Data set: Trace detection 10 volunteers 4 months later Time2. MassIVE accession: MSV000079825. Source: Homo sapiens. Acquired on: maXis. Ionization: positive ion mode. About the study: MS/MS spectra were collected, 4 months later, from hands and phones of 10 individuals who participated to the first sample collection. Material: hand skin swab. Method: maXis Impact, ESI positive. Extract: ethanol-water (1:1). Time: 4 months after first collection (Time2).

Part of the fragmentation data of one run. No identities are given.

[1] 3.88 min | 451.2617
strong (>30%): 451.2659 449.2501
medium (5-30%): 291.1605 393.2378 433.2466 181.0943 212.0961 261.1639 335.1866 215.9861 269.0706 195.0368 377.1879 383.0937 250.9322 431.2346 122.0339 125.0979 334.2217 137.0574 209.1356 448.7598 251.1813 307.1798 173.0970 93.0677 193.0546 210.0634

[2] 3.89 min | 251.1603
strong (>30%): 251.1606
medium (5-30%): 232.1027 239.1073 175.1138 183.1013 243.1093 127.0690 215.1241 111.0765 231.1183 225.0738 135.1142 137.0901 126.0212 176.1029 99.9827 233.1530 139.0780 169.1269 184.9804 123.8655 109.0221 148.1036 246.3098 148.0842 167.0703 147.1098 170.1248

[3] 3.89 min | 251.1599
strong (>30%): 251.1601
medium (5-30%): 151.1112 123.0789 206.0929 125.1001 155.0719 172.0929 191.1016 232.1360 231.0728 168.0750 173.0079 205.0855 107.0445 170.0547 202.1038 169.1175 211.9858 182.0712 163.0737 99.9868 213.0419 233.1452
weak (<5%): 156.9787 231.0940 177.0548 217.1429 99.0435

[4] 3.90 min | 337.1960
strong (>30%): 337.1997
medium (5-30%): 335.1811 290.1764 212.0844 249.1454 205.1226 132.0456 228.0364 216.0708 265.1445 201.0780 120.0788 198.0921 317.1092 229.0413 263.0519 325.1550 191.1044 219.0533 221.1083 225.0767 166.0890 316.1707 319.1943 275.1340 291.1097 269.1488 309.1256

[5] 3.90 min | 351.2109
strong (>30%): 351.2146
medium (5-30%): 349.1951 335.2520 253.1406 235.1080 319.0970 264.0600 336.1855 141.0517 301.1714 293.1810 249.1099 279.1662 107.0857 265.1056 349.6553 225.1097 200.0549 211.0654 302.9978 331.1976 154.0995 181.0521 287.0724 334.2397 349.3800 149.0545 313.2262

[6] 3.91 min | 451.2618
strong (>30%): 451.2668 449.2466 251.1614 431.2280
medium (5-30%): 433.2563 233.1103 245.1429 445.0312 209.7547 225.1110 144.0672 308.1606 265.1457 431.2682 248.1277 125.1001 449.2010 247.0786 372.6827 94.0668 117.0919 177.1237 442.4368 123.0416 255.1362 217.1194 317.8752 385.1569

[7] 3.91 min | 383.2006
strong (>30%): 381.2225 383.2008 376.1988 381.2624 381.1534 287.0657 347.9827 180.0787 207.0970 321.2086 218.1029 256.0876 155.1066 323.0998 367.2621 296.1498 206.0757 153.0907 333.0255 337.1386 192.1099 263.1132 126.0613 179.0732 311.2076 192.0728 235.0805 263.0842

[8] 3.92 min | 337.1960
strong (>30%): 337.1991
medium (5-30%): 335.2215 335.1844
weak (<5%): 285.0866 120.0834 286.0754 319.1848 165.0852 167.0644 220.1064 155.1068 238.0469 199.1076 231.1154 183.1013 291.1656 162.0031 259.1160 324.1011 330.0507 252.0748 205.0145 296.2049 161.0570 205.8589 213.1990 145.1011 197.1270

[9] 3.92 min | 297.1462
strong (>30%): 297.1475 279.1384 263.1683 99.0800
medium (5-30%): 237.0912 223.0762 241.0903 280.1424 163.0713 182.0687 218.1061 153.0883 119.0861 135.0749 165.0705 211.0734 123.1114 105.0667 219.0862 261.1382 101.0563 95.0811 107.0507 107.0652 191.0847 194.0717 238.0927 242.0926

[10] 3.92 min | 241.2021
strong (>30%): 241.2021
medium (5-30%): 221.0956 195.0999 209.9510 228.0937 218.0826 99.0436 118.8711 198.0811 231.0761 97.0630 81.0687 136.9550 162.0664 201.0895 190.1044 201.9823 191.1486 219.1036 141.0896 213.0421 193.0159 202.1408 219.1832 171.0815 185.1105 203.1012 130.9958

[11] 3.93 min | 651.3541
strong (>30%): 651.3593
medium (5-30%): 649.3570 337.1929 649.4215 249.1604 194.0958 566.2574 649.7332 353.2636 480.1869 282.0837 154.0650 291.1776 184.0763 137.0602 338.1907 311.1131 538.1631 179.0762 181.0469 242.1514 427.2482 459.2809 508.2078 379.2471 351.2242 444.1678 553.1511

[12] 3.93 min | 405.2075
strong (>30%): 213.1086 227.1286 387.2018 157.0856 111.0808 217.1060 175.0955 231.1246 245.1352 228.1297
medium (5-30%): 361.1627 125.0629 127.0758 143.0753 226.1112 320.1647 106.0462 161.0772 163.0738 232.1301 389.2475 296.0679 84.9562 193.0451 311.0886 207.1000 373.1365 249.1102

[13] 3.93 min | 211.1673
strong (>30%): 133.0993 149.0588 99.0451 175.1472 211.1707 166.0738 178.0813 193.0740 152.0755 142.0629 159.1281 145.1011 93.0721 183.0852 123.1204 164.0971 99.0001 135.1172 193.1584 96.0832 123.0849 147.0254 111.0556 165.0980 119.0861 116.0819 124.1249 181.0362

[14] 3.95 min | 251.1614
strong (>30%): 251.1611
medium (5-30%): 182.0552 131.0368 233.0862 161.0570 181.1273 239.1218 164.1116 136.0714 211.1060 243.1280 159.0704 179.0654 233.1379 121.1013 157.0960 133.1045 209.0896 123.0849 182.1143 155.1068 210.1471 242.9697 243.0473 151.1100 189.0932
weak (<5%): 125.1002 171.1135

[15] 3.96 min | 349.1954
strong (>30%): 349.2006
medium (5-30%): 173.9937 347.2297 154.0502 307.0125 275.1210 168.0752 259.0872 243.0938 299.0478 155.1043 179.0893 218.0716 219.0977 303.1158 340.0430 330.1953 175.1481 137.0971 235.0807 328.1263 167.1476 330.2857 265.1739 251.1214 249.1604 123.0783 212.0701

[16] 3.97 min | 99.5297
strong (>30%): 87.9987 97.0297 80.9880 98.0084 81.0686 84.0542

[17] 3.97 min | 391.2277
strong (>30%): 373.2220 374.2287 157.0855 245.1381 217.1401 389.1950 231.1236
medium (5-30%): 227.1262 213.1106 262.1192 355.2087 151.0879 213.0740 129.0909 203.0500 359.1305 149.0266 156.0948 301.1197 114.0920 162.0638 125.0941 284.0826 91.0474 126.0972 97.1026 188.1310 355.2675

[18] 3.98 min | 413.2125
strong (>30%): 413.2128
medium (5-30%): 143.1038 411.2393 198.1342 157.0860 403.7054 287.1703 227.1267 133.0877 187.1087 138.0635 209.1035 210.1557 292.8847 210.1175 259.1031 109.0660 203.1408 392.1527 102.0631 125.0946 137.0737 154.0847 172.1165 182.0981 393.2276 175.0480 207.1343

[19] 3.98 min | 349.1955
strong (>30%): 349.1949
medium (5-30%): 279.1198 212.0874 347.1786 190.1262 181.0897 217.0667 234.1782 253.0204 179.0387 291.0688 107.0569 255.0886 267.1194 162.0232 233.1104 164.1047 179.1052 221.1498 189.0356 312.1670 333.2073 191.1099 259.1255 197.0459 124.0605 209.0406 331.1852

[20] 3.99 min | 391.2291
strong (>30%): 373.2222 374.2258
medium (5-30%): 217.1421 203.1278 245.1395 157.0870 97.1062 171.1005 189.1151 227.1292 389.1888 339.1957 354.2605 131.8994 113.0930 205.1028 317.6732 148.0431 389.2364 119.0890 247.1333 279.2263 353.2075 280.2361 139.0733 111.0781 213.1089 219.0682

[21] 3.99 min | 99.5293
strong (>30%): 88.0249 97.0297 79.0139 81.0686

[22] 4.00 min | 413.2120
strong (>30%): 413.2144
medium (5-30%): 411.1859 411.2429 299.1579 393.2664 283.1074 176.1003 207.1401 110.0992 147.1002 161.0621 319.0795 235.0905 130.1203 224.9873 356.1573 243.0763 250.0912 129.0939 338.1739 202.1210 267.0959 135.0795 166.0892 334.1563 223.0868 261.1157 275.0946

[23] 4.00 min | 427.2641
strong (>30%): 427.2664
medium (5-30%): 425.2192 425.2474 227.1298 225.1097 221.0493 170.1483 268.1965 407.1318 419.1826 118.0937 187.0734 240.1734 319.1960 135.1165 273.0387 294.1929 240.1055 342.2301 382.1634 111.0787 297.1064 377.1223 409.2186 262.0589 265.1415 213.0450 239.1197

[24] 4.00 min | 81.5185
strong (>30%): 79.0146 79.5207

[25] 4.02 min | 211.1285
strong (>30%): 211.1302
medium (5-30%): 194.9034 202.1067 85.1011 120.0261 168.1680 105.0320 149.0559 178.0786 175.1521 119.0860 188.0354 153.0883 201.1035 118.0328 135.1142 153.1252 167.0343 181.1165 187.1250 205.0116 127.9860 185.0860 193.1224 99.0416 200.0691 139.0404 192.0797

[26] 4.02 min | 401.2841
strong (>30%): 401.2890
medium (5-30%): 399.2343 243.1217 215.1258
weak (<5%): 399.7364 359.6889 242.2102 371.6808 235.1203 383.7250 238.0805 265.1219 99.0426 121.0711 283.1241 384.1461 179.1053 111.0807 181.0335 297.2126 367.2460 228.1264 160.0457 366.2162 109.0969 167.0780 353.0802 119.0860

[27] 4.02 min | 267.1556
strong (>30%): 267.1570
medium (5-30%): 234.0991 156.0724 127.1071 115.0720 255.1077 173.0656 119.0795 221.1468 249.1476 125.0979 197.1046 228.0635 251.1718 125.0490 232.1421 109.0990 235.1355 85.0993 95.0442 222.1246 251.1970 206.1216 99.0812 195.0312 265.1446 245.1149 108.0207

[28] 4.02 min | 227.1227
strong (>30%): 227.1258
medium (5-30%): 123.0826 219.0987 155.0795 185.1114 186.9808 171.0632 210.1528 127.1094 139.9877 99.9847 183.1390 185.0914 163.9586 217.0286 143.9717 149.1299 168.1422 215.0862 181.1513 215.1212 135.1142 187.0951 179.9826 119.9767 121.0969 217.0726 153.0883

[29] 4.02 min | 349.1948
strong (>30%): 349.1984
medium (5-30%): 321.0947 305.0801 260.1100 333.2057 340.6560 133.0585
weak (<5%): 257.1526 201.0527 208.0921 313.1453 135.0725 187.1169 255.0982 185.0995 331.1948 113.0570 127.0757 235.1752 270.9903 275.1209 305.1287 137.0970 199.1314 260.7909 283.1844 303.0568 338.1701

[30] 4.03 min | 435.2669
strong (>30%): 435.2715
medium (5-30%): 433.2126 133.0868 433.2635 158.0929 433.7352 99.0793 181.0860 171.1075 206.7678 246.0974 348.1833 409.1219 163.0407 177.0072 266.1437 297.1372 181.0458 294.1452 317.1696 213.2164 225.1096 229.1317 251.1273 300.1328 361.1852 412.2193 433.3705

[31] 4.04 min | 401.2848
strong (>30%): 401.2893
medium (5-30%): 399.2331 343.8222 210.0825 191.0714 381.2352 181.0762 399.3060 125.0600 275.1934 347.2368 177.0964 250.0343 363.2304 99.0772 147.0421 376.1563 260.1612 193.0738
weak (<5%): 162.0637 193.0406 318.9477 183.1038 197.0933 166.0916 217.1458 218.1029 249.1137

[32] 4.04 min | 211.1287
strong (>30%): 211.1285
medium (5-30%): 169.0828 167.0975 201.0978 135.1166 139.0380 195.1368 160.0834 133.0997 193.1208 201.1232 167.0677 128.9830 208.1150 149.0569 179.0832 105.0319 175.1442 77.9752 92.0547 99.0455 129.0689 110.0636 119.0338 155.1364 187.0650 176.0896 199.0793

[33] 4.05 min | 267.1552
strong (>30%): 267.1546 238.0866 123.0451
medium (5-30%): 202.1887 174.0802 213.0942 190.1673 207.0855 105.0687 175.1190 214.0540 222.1156 133.0975 95.0849 199.0625 189.1102 189.1368 220.1829 245.1117 249.1344 251.1625 127.0756 137.1017 167.1011 107.0836 251.2048 163.1042 165.0672

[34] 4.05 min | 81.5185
strong (>30%): 79.0167 79.5170

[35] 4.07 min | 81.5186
strong (>30%): 79.0144 79.5206 80.0148
medium (5-30%): 79.3521

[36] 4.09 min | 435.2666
strong (>30%): 435.2711
medium (5-30%): 433.2553 433.2168 209.0777 351.1419 356.1683 107.0816 201.1374 90.0606 251.0393 326.2003 334.7166 193.1126 167.0703 387.1594 377.2415 101.0602 123.0451 366.1450 419.1538 175.1507 184.1287 417.1840 152.0656 191.0219 207.0798 226.0542 245.1398

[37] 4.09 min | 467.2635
strong (>30%): 465.2491 465.2640 449.2630 247.1631 80.0539 289.1060 261.1119 210.0806 465.2747 124.0832 290.0137 190.1207 221.1379 464.2673 293.1368 234.0838 415.2486 104.0755 203.1379 191.0714 265.1413 183.0554 126.9478 223.1328 286.1089 125.0601 179.1159 102.0651

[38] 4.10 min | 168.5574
strong (>30%): 164.0103 105.0462 157.0498 136.0295 151.0390 155.1042 108.9598 125.0578 144.0099 153.0168 150.9265
medium (5-30%): 138.0401

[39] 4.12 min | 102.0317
strong (>30%): 88.0224 79.0172 97.0268
medium (5-30%): 92.0261 89.0305 89.0174 94.0398 87.9036 100.0345 89.1225 91.8716 90.0267
weak (<5%): 79.0634

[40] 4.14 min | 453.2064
strong (>30%): 453.2122 451.2659
medium (5-30%): 209.0793 267.1182 261.1062 262.1170 102.0672 279.1632 351.2195 147.0447 166.0867 175.0745 153.0539 251.1026 139.0499 269.0610 291.1552 394.2051 95.0462 192.9524 227.1779 415.0246 451.6739 345.1414 162.0766 216.1793 220.0828 283.1243

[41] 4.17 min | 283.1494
strong (>30%): 283.1530 231.1364 228.0695 273.1602 166.0557 145.1034 238.1174 83.0445 262.1296 198.0753 224.1946 235.1202 169.0492 233.0891 171.1022 163.0712 163.0870 245.0681 139.1061 216.0533 117.0876 143.1204 213.0391 261.1156 277.0885
medium (5-30%): 144.0457 221.1527 271.1181

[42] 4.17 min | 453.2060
strong (>30%): 453.2085 451.2655
medium (5-30%): 451.2225 277.1216 341.2366 349.2053 196.1000 335.1883 229.0933 261.1110 309.0698 292.1563 305.1565 231.0729 164.0741 329.1725 121.0618 155.0968 137.0947 183.0985 219.0946 430.2026 171.0994 107.0836 199.1243 260.0779 307.0751 123.0433

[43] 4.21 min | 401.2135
strong (>30%): 367.2454 213.1206 385.2614 143.0983 86.0678 175.1125 166.0687 249.2202 251.1594 151.0734 171.1010 302.1984 385.2314 93.0678 123.1093 261.1142 311.1133 382.1402 123.0563 177.0498 325.2631 357.1309 227.1233 239.1568 354.1658 140.9810 170.9957 273.1177

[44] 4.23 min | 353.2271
strong (>30%): 353.2301
medium (5-30%): 351.2603 258.0726 142.0107 323.0663 332.1837 98.0676 351.2130 335.1174 239.0643 123.0363 131.0824 245.1212 214.2056 260.1485 165.0852 274.0919 331.2919 335.1902 337.2155 211.0799 253.1470 177.1238 275.1605 285.1806 319.2322 241.0563 146.1867

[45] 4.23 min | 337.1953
strong (>30%): 337.1961
medium (5-30%): 335.1865 267.0894 233.0679 260.0875 169.0725 247.1006 213.1263 299.8881 283.1665 297.1372 233.1652 295.1507 223.0689 230.1240 123.0738 221.0877 335.2246 335.1246 139.0427 315.1066 133.0700 149.1372 319.1951 271.2066 290.1799 239.0581 225.0470

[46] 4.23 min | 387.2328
strong (>30%): 387.2305 310.2150 227.1379 195.0924 385.2100 202.1266 308.1573 385.2584 97.1122 99.0456 81.0704 269.2045 135.0425 220.2126 293.1573 368.1821 368.2452 195.0277 155.1092 219.1772 229.1374 315.1278 384.1071 153.0858 215.1679 199.1292 266.1340
medium (5-30%): 214.9402

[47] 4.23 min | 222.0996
strong (>30%): 155.0618 146.0592 207.0341 201.1995 109.0990 203.1323 149.0157 157.1010 181.9290 175.1375 165.1184 209.0526 149.0618 216.7619 111.0115 143.0824 167.0755 181.0515 147.0784 217.0814 169.9977 201.0951 200.2324 204.0126 181.0737 202.1803 125.0957 165.0187

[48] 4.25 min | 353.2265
strong (>30%): 353.2303
medium (5-30%): 306.2005 265.0734 331.6579 265.1122 345.2003 115.0187 322.1405 335.1393 351.2162 201.1064 271.1378 121.0925 146.1025 351.6942 333.1711 175.9893 204.1633 239.0858 203.1039 209.1442 241.1335 285.9373 295.1849 320.2643 147.0701 261.0417 336.2697

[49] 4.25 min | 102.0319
strong (>30%): 88.0218 79.0169 97.0277
medium (5-30%): 100.0336 91.0238 87.9652 74.9352
weak (<5%): 88.9160

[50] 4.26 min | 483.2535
strong (>30%): 483.2541 481.2729 481.1991 123.0397 317.1802 102.0687 221.1261 133.0608 155.0968 316.1178 347.1888 117.1027 103.0406 183.1444 300.8539 478.7268
medium (5-30%): 199.1286 261.1057 311.1411 124.0495 378.7820 202.1011 147.1146 217.1195 263.0779 87.0399 255.0823 423.2175

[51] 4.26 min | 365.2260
strong (>30%): 363.1762 167.0702 181.0840 257.1367 258.1078 241.1521 283.1810 293.1505 198.1090 205.1199 346.1476 242.0399 155.1142 165.0571 275.1507 323.1164 252.1443 101.0622 149.0594 320.1041 363.2130 97.1061 154.9977 166.0978 167.1012 139.0498 319.1808 249.1452
